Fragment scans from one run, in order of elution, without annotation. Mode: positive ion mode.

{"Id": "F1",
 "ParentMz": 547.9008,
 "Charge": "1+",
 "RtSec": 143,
 "peak_list": [[195.2325, 191], [229.2795, 172], [281.1545, 237], [309.3075, 186], [314.3839, 140], [378.2549, 259], [379.4655, 141], [388.3980, 194], [427.5225, 208], [443.3769, 245], [445.8718, 478], [447.3216, 146], [449.3665, 464], [450.1392, 381], [451.5376, 140], [457.4363, 195], [459.4173, 205], [460.3541, 138], [467.5374, 198], [471.3054, 153], [483.4894, 144], [484.7397, 433], [486.8859, 443], [488.1584, 713], [489.1659, 312], [503.3269, 466], [504.4140, 267], [505.1176, 186], [511.4219, 258], [512.4852, 411], [514.2316, 134], [518.1945, 150], [529.5105, 952], [530.3380, 823], [531.2911, 999], [539.5355, 358]]}

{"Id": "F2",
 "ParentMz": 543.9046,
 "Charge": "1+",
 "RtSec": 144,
 "peak_list": [[223.1610, 133], [239.2975, 97], [254.2550, 93], [341.3809, 99], [377.6947, 126], [379.3609, 64], [383.1097, 214], [386.0266, 93], [399.3591, 102], [403.3734, 211], [407.2321, 112], [418.3571, 90], [424.2266, 70], [439.2335, 68], [445.4029, 117], [446.3270, 64], [455.1213, 106], [459.2437, 310], [460.5015, 231], [473.5303, 120], [479.8803, 68], [481.3150, 242], [483.0915, 81], [484.2227, 209], [485.9590, 156], [486.9654, 82], [499.4524, 406], [500.2035, 227], [503.1409, 97], [513.7105, 68], [525.4614, 325], [526.1499, 794], [526.7603, 183], [527.3940, 999], [534.1775, 103], [535.5808, 198]]}

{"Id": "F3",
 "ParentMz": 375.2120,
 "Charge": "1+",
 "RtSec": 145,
 "peak_list": [[117.8695, 50], [125.1516, 50], [137.8841, 48], [142.9295, 87], [157.1696, 80], [169.1453, 130], [193.1800, 56], [221.2625, 79], [227.2331, 55], [285.8557, 56], [289.3266, 67], [290.3632, 65], [291.2971, 63], [292.1083, 57], [294.8079, 94], [301.2150, 85], [313.3759, 484], [314.3814, 147], [317.1243, 388], [318.2615, 62], [319.1291, 147], [322.3907, 125], [327.2462, 112], [328.1962, 58], [331.0240, 265], [332.2992, 166], [333.1124, 115], [334.0846, 77], [334.9083, 73], [340.2797, 99], [341.3662, 434], [352.1694, 90], [352.9672, 59], [358.2394, 663], [359.2285, 999], [360.1326, 67]]}

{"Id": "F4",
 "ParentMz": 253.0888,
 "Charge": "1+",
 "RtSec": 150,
 "peak_list": [[100.0299, 46], [123.1622, 107], [135.1800, 80], [181.2137, 683], [181.8753, 210], [183.0764, 36], [195.1979, 999], [206.9035, 404], [207.8164, 125], [209.1683, 51], [211.2495, 586], [212.0566, 204], [221.2014, 51], [237.1111, 140]]}

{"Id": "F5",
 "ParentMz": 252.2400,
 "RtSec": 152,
 "peak_list": [[98.1070, 37], [113.0901, 94], [138.9542, 90], [153.1913, 999], [154.0128, 129], [181.0212, 235], [193.0915, 34], [208.9606, 52], [211.1321, 70]]}

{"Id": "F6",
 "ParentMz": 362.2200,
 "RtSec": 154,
 "peak_list": [[88.1229, 54], [141.0464, 167], [181.9862, 163], [192.1810, 66], [199.2483, 167], [201.1828, 98], [231.1806, 102], [232.2199, 534], [242.2639, 56], [243.0701, 53], [260.2277, 47], [263.3175, 71], [263.9950, 84], [267.2775, 107], [271.3200, 73], [272.3098, 67], [274.2775, 62], [282.1078, 65], [285.0961, 42], [289.1143, 82], [299.3729, 504], [302.2372, 153], [303.0955, 75], [306.3043, 45], [315.7958, 98], [317.3941, 349], [318.3687, 149], [319.3905, 65], [330.3516, 86], [334.2017, 58], [335.0750, 81], [344.4282, 826], [345.3985, 999]]}

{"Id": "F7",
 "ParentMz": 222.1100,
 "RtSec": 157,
 "peak_list": [[60.0628, 103], [80.1116, 65], [131.8937, 37], [136.0737, 35], [152.1898, 54], [176.1204, 96], [178.1929, 999], [179.1331, 87], [180.0262, 123], [181.0527, 164], [187.8527, 59], [205.1669, 175]]}

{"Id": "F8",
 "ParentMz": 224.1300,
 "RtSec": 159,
 "peak_list": [[60.0700, 188], [127.8301, 189], [135.0924, 484], [160.2090, 371], [176.9442, 756], [179.2090, 984], [189.9514, 264], [194.2088, 461], [208.0902, 999], [210.1776, 297]]}

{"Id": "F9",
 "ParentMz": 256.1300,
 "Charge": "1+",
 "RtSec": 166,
 "peak_list": [[156.1385, 113], [174.1490, 999], [256.1314, 249]]}

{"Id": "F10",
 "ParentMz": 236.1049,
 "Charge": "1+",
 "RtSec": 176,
 "peak_list": [[97.0888, 408], [150.0317, 54], [154.1227, 60], [177.0550, 42], [178.0628, 999], [219.1020, 360], [236.1048, 755]]}

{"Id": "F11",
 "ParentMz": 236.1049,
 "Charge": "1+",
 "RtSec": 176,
 "peak_list": [[97.0792, 101], [154.1663, 101], [190.2229, 34], [194.1819, 42], [201.1642, 41], [217.1700, 156], [218.2101, 241], [219.1770, 999], [219.9637, 38]]}

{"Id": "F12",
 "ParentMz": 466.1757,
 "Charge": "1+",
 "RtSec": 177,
 "peak_list": [[403.4897, 42], [409.2983, 194], [410.2704, 79], [420.4559, 61], [421.4050, 69], [447.5124, 45], [448.6546, 215], [449.3692, 999], [450.2451, 45], [457.2510, 175], [457.9758, 149]]}

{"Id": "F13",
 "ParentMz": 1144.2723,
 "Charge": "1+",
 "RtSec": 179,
 "peak_list": [[229.8441, 41], [251.7373, 35], [353.8417, 36], [505.4291, 56], [533.4376, 98], [577.8438, 78], [608.5120, 36], [640.4351, 33], [679.0400, 85], [680.9637, 47], [682.5822, 34], [690.1216, 38], [692.8162, 62], [793.1163, 105], [796.6216, 40], [804.5542, 68], [816.2076, 39], [883.8838, 42], [885.5968, 49], [887.1382, 90], [917.5710, 245], [961.6239, 810], [980.7606, 55], [994.8690, 62], [1014.6011, 45], [1056.2770, 37], [1065.6486, 98], [1075.2380, 130], [1083.2225, 70], [1099.9513, 97], [1100.6355, 60], [1103.6338, 113], [1106.0042, 59], [1109.5504, 999], [1126.6798, 497], [1127.5914, 252]]}

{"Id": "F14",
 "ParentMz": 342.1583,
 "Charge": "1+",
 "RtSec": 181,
 "peak_list": [[213.0405, 179], [239.2747, 44], [240.2224, 71], [256.2736, 54], [279.2790, 190], [281.2755, 90], [282.2606, 32], [286.2952, 107], [296.3653, 91], [297.2690, 449], [298.2094, 76], [307.2915, 49], [310.3758, 38], [325.2718, 999]]}

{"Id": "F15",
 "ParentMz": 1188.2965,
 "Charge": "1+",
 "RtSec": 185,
 "peak_list": [[331.0770, 73], [414.9221, 118], [499.1841, 63], [529.6890, 118], [597.1199, 151], [634.3690, 76], [655.1377, 93], [671.9315, 142], [729.5653, 65], [776.4075, 329], [778.1227, 81], [779.7090, 72], [780.8672, 92], [786.4524, 64], [830.7231, 128], [832.5427, 124], [913.2188, 79], [940.1083, 81], [961.5195, 129], [995.5283, 72], [1005.6522, 174], [1015.7925, 106], [1030.2435, 130], [1116.9695, 220], [1117.8983, 240], [1126.9121, 131], [1128.5564, 215], [1135.4075, 259], [1144.6746, 370], [1153.5372, 999], [1156.8290, 224], [1159.7515, 182], [1162.5592, 176], [1170.4244, 580], [1171.0521, 307], [1174.5940, 67]]}

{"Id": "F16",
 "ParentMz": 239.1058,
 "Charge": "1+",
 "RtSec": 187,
 "peak_list": [[89.0814, 220], [133.1588, 999], [137.1270, 33], [177.2133, 411], [177.9873, 30], [179.2319, 247], [193.1808, 164], [197.2370, 139], [221.1999, 771], [222.1151, 72]]}

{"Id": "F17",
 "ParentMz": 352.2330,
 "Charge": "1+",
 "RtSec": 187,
 "peak_list": [[97.0954, 209], [99.1184, 172], [101.1167, 215], [113.1256, 220], [125.1042, 82], [131.1278, 169], [139.1308, 34], [141.1829, 60], [160.1716, 48], [171.0771, 59], [179.2153, 31], [181.2319, 67], [271.2769, 44], [289.2379, 500], [307.1820, 45], [317.3397, 50], [334.3354, 999], [335.3273, 90]]}

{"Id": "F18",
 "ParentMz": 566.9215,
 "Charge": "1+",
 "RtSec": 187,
 "peak_list": [[97.0643, 479], [99.0447, 347], [108.0441, 433], [110.9283, 243], [113.0597, 375], [123.0808, 343], [133.0863, 999], [157.0484, 239], [186.1179, 238], [409.7579, 253], [442.7776, 225], [459.1218, 253]]}

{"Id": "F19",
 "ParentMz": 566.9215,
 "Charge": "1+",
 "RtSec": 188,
 "peak_list": [[437.4360, 34], [450.0407, 32], [467.4631, 44], [485.3760, 56], [492.2855, 32], [503.3681, 135], [504.4305, 62], [506.3484, 67], [521.5084, 109], [522.4351, 108], [523.4504, 46], [524.5869, 30], [526.1262, 613], [531.3867, 105], [533.5235, 38], [534.4958, 44], [535.3716, 45], [544.0908, 76], [548.4539, 297], [549.4810, 999], [550.5056, 153], [555.6793, 163], [558.1710, 111], [561.1788, 42]]}

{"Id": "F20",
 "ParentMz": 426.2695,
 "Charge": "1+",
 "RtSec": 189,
 "peak_list": [[97.0629, 105], [99.0683, 64], [101.0914, 52], [115.0533, 60], [123.1212, 84], [125.0454, 30], [131.1097, 42], [141.1068, 39], [157.1892, 51], [165.1702, 40], [295.2969, 74], [329.2030, 106], [345.2105, 141], [352.3024, 79], [363.3348, 87], [381.4253, 124], [390.3860, 35], [391.3799, 50], [408.3900, 999], [409.2936, 139]]}

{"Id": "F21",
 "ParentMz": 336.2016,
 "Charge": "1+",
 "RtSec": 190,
 "peak_list": [[97.0870, 60], [99.1081, 39], [101.1213, 116], [113.0462, 39], [115.0590, 105], [121.1410, 41], [123.1200, 224], [125.0783, 47], [131.1259, 55], [137.1122, 53], [138.9904, 174], [141.0674, 51], [143.0620, 32], [155.1939, 128], [169.1866, 539], [173.1898, 35], [201.2304, 164], [218.2531, 52], [222.2435, 34], [239.2047, 33], [241.2312, 32], [242.2670, 34], [243.1799, 47], [251.2068, 522], [259.2917, 35], [261.2757, 65], [269.2556, 36], [273.1773, 219], [276.3030, 80], [290.2353, 45], [291.2257, 328], [294.3245, 70], [301.3209, 273], [304.3157, 36], [318.2848, 999], [319.2694, 484]]}

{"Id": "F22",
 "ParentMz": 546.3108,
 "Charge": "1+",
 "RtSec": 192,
 "peak_list": [[97.0651, 79], [99.0441, 138], [101.0598, 32], [103.0387, 39], [109.0643, 35], [111.0441, 51], [111.9849, 32], [113.0588, 64], [123.0805, 72], [125.0598, 53], [127.0755, 45], [131.0697, 65], [133.0858, 264], [157.0863, 39], [171.1492, 999], [175.0950, 34], [177.1121, 77], [214.7633, 34], [239.1492, 31], [243.1222, 37]]}

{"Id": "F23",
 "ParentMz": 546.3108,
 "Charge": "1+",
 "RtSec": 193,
 "peak_list": [[123.1364, 46], [181.2126, 32], [425.4772, 49], [443.3629, 35], [458.3720, 56], [465.4663, 57], [477.3308, 62], [483.5161, 141], [499.4526, 97], [500.4252, 968], [501.4159, 999], [502.3831, 79], [511.4056, 104], [523.9343, 80], [527.6832, 50], [528.4183, 324], [529.4825, 191], [537.3102, 177], [538.0684, 72]]}

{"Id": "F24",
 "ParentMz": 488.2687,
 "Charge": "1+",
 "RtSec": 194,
 "peak_list": [[327.3951, 86], [425.4064, 86], [443.4284, 196], [452.4034, 46], [453.3178, 45], [470.4765, 386], [471.4285, 143], [479.2421, 999], [479.9449, 316]]}

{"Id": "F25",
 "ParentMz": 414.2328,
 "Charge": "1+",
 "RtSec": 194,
 "peak_list": [[122.9316, 65], [179.2100, 65], [181.1634, 48], [223.2483, 56], [225.1996, 49], [239.2516, 40], [267.2586, 62], [281.2723, 258], [282.3316, 160], [283.3034, 49], [293.3114, 36], [295.3542, 50], [307.3788, 41], [325.3285, 171], [326.3851, 82], [337.3914, 51], [340.3510, 104], [351.3770, 370], [353.3654, 122], [354.4112, 113], [355.4197, 42], [361.2128, 89], [367.3813, 46], [368.3709, 144], [369.3433, 601], [371.4326, 55], [377.4333, 48], [378.3636, 109], [379.4139, 48], [382.3220, 67], [395.4262, 180], [396.4258, 716], [397.3047, 308], [405.1570, 999], [405.8653, 223], [406.4928, 82]]}

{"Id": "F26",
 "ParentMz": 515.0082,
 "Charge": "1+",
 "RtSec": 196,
 "peak_list": [[104.9926, 383], [186.9956, 999], [268.9989, 600]]}

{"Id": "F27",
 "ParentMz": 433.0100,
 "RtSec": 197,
 "peak_list": [[269.0961, 999], [269.7188, 141], [351.1240, 106]]}

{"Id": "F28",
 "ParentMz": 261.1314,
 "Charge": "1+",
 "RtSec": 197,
 "peak_list": [[77.9857, 35], [85.9282, 58], [88.1247, 56], [100.8559, 37], [103.0700, 84], [104.9947, 39], [127.0446, 37], [147.0594, 46], [155.0401, 93], [155.8999, 108], [157.1600, 72], [178.9215, 225], [180.2314, 225], [198.0758, 121], [199.1298, 53], [203.2119, 316], [211.2658, 65], [213.1353, 184], [216.0296, 188], [217.2560, 127], [219.0349, 79], [226.7638, 97], [229.2658, 238], [231.2003, 332], [232.2098, 181], [233.1526, 186], [243.3035, 999], [247.7775, 157]]}

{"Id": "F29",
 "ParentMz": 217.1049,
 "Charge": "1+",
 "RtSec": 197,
 "peak_list": [[105.0648, 46], [111.1347, 75], [124.0362, 51], [130.9435, 35], [135.0252, 542], [145.0405, 51], [152.1222, 43], [153.2004, 38], [157.0336, 77], [159.0473, 64], [160.1988, 124], [172.1973, 410], [173.1718, 103], [173.8846, 73], [186.1945, 219], [187.1937, 999], [200.2053, 331]]}

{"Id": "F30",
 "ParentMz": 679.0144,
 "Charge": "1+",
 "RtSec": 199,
 "peak_list": [[104.9924, 116], [186.9954, 429], [268.9988, 999]]}

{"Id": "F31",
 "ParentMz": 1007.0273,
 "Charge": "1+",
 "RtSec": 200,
 "peak_list": [[230.8319, 30], [336.2390, 56], [383.2966, 49], [399.4205, 72], [540.9807, 35], [572.6416, 35], [679.3788, 95], [729.4570, 37], [735.0785, 37], [775.4619, 37], [815.8257, 33], [819.0320, 47], [821.2632, 31], [831.7568, 34], [842.8026, 184], [843.4489, 999], [851.8022, 39], [863.7297, 40], [895.7384, 82], [906.7932, 109], [925.3890, 359], [984.8320, 66], [989.9202, 61], [993.7723, 48]]}

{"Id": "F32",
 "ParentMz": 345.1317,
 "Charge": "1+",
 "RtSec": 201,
 "peak_list": [[104.9923, 111], [123.0417, 100], [128.9534, 27], [137.0572, 120], [139.0741, 28], [155.0682, 27], [164.9204, 16], [165.0543, 15], [179.0680, 30], [181.0840, 20], [183.0637, 30], [197.0784, 147], [199.0368, 49], [213.0522, 209], [213.1099, 120], [239.0867, 13], [255.1192, 31], [262.9819, 92], [271.0951, 421], [271.1516, 58], [285.1659, 22], [345.1294, 999]]}

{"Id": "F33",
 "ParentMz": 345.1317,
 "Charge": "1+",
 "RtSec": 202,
 "peak_list": [[123.0160, 53], [137.1009, 61], [179.1792, 34], [197.1639, 135], [199.1257, 45], [213.2006, 388], [263.2682, 39], [271.2207, 999], [272.0656, 44], [285.3404, 75]]}

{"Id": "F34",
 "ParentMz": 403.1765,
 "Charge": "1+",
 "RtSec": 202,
 "peak_list": [[123.0419, 663], [128.9537, 73], [135.0775, 30], [137.0575, 522], [138.0658, 72], [151.0733, 67], [154.0395, 48], [165.0527, 39], [179.0685, 80], [179.1037, 49], [181.0835, 299], [183.0629, 263], [195.0781, 53], [195.0993, 307], [197.0581, 102], [197.0785, 736], [199.0368, 251], [211.0746, 44], [211.0943, 328], [213.1094, 37], [237.1102, 49], [255.1205, 630], [257.0731, 41], [269.1364, 66], [271.0955, 999], [271.1513, 115], [311.1452, 32], [329.1596, 485], [343.2098, 54], [373.1218, 37]]}

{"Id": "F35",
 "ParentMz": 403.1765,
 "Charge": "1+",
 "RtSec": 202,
 "peak_list": [[123.1179, 100], [137.0786, 175], [138.0986, 33], [151.1838, 69], [181.1959, 125], [183.2144, 97], [195.1794, 184], [195.9529, 34], [197.1635, 302], [199.1229, 117], [211.1755, 255], [213.2171, 49], [245.1881, 33], [255.2133, 269], [271.2115, 999], [272.2259, 35], [285.3082, 32], [311.2573, 61], [321.2382, 70], [329.3102, 872], [343.4083, 54], [345.3575, 48], [359.2390, 45], [369.3579, 37], [385.4431, 44], [386.3896, 53]]}

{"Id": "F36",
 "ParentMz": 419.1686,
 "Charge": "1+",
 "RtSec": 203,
 "peak_list": [[123.1215, 43], [137.0961, 52], [154.1994, 40], [197.2133, 99], [199.2026, 63], [211.1955, 139], [213.1510, 404], [227.1385, 239], [255.2773, 115], [271.2329, 604], [287.2783, 317], [293.3241, 56], [327.3608, 134], [329.3739, 41], [331.3383, 37], [345.2930, 999], [346.3746, 42], [375.2107, 32], [384.4706, 37], [387.3492, 77], [401.3351, 129], [402.2719, 34]]}

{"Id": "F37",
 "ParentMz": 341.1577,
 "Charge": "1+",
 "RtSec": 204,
 "peak_list": [[121.1496, 39], [140.1391, 117], [183.1340, 143], [185.1984, 60], [205.2290, 43], [209.1593, 744], [210.1855, 65], [211.2710, 64], [223.1653, 47], [227.1839, 40], [243.7443, 72], [246.2233, 45], [253.2294, 106], [263.2952, 140], [266.3315, 43], [267.2481, 999], [268.0667, 30], [281.2814, 161], [309.3663, 82], [323.3440, 290], [324.1735, 64]]}

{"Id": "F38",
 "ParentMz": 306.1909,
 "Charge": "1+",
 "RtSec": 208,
 "peak_list": [[97.1291, 93], [127.1690, 58], [143.1212, 100], [144.0635, 35], [158.1849, 63], [159.0761, 97], [173.0139, 38], [182.0129, 41], [185.7843, 61], [193.8687, 53], [217.1318, 32], [218.1743, 47], [232.1891, 416], [233.2356, 64], [243.2285, 518], [244.1070, 63], [246.1925, 88], [262.1717, 104], [273.2774, 33], [288.2701, 999], [289.2820, 377]]}

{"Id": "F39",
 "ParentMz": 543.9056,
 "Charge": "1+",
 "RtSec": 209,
 "peak_list": [[191.1270, 123], [316.1611, 197], [328.3854, 132], [347.3599, 169], [367.2527, 158], [372.2553, 162], [385.9428, 113], [390.4754, 160], [396.3036, 131], [397.2651, 124], [398.2656, 160], [424.2131, 211], [425.3997, 119], [426.4192, 123], [446.2654, 162], [456.4668, 110], [458.2169, 113], [459.5529, 123], [461.3953, 263], [462.3726, 222], [463.2705, 116], [463.8977, 228], [465.4267, 104], [481.6939, 98], [483.2438, 100], [485.5799, 146], [499.4047, 448], [500.3172, 453], [503.9280, 442], [508.6781, 193], [513.4347, 149], [525.4043, 561], [526.3843, 999], [527.3467, 798], [534.6940, 395], [535.7940, 291]]}

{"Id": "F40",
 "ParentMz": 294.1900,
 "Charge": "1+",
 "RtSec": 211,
 "peak_list": [[84.1097, 94], [109.0928, 251], [123.0274, 999], [130.9851, 175], [132.9924, 78], [154.8532, 209], [195.9821, 73], [202.0432, 88], [212.8399, 233], [217.8310, 139], [223.7745, 68], [232.2461, 175], [238.9470, 608], [249.2642, 201], [269.3209, 154], [277.1582, 367]]}

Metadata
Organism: Homo sapiens
Acquired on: LTQ Orbitrap Velos
Time: 48 h
Material: primary human airway epithelial cells
Method: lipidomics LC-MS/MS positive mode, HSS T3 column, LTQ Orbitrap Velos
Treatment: icMERS-CoV infection
Dataset: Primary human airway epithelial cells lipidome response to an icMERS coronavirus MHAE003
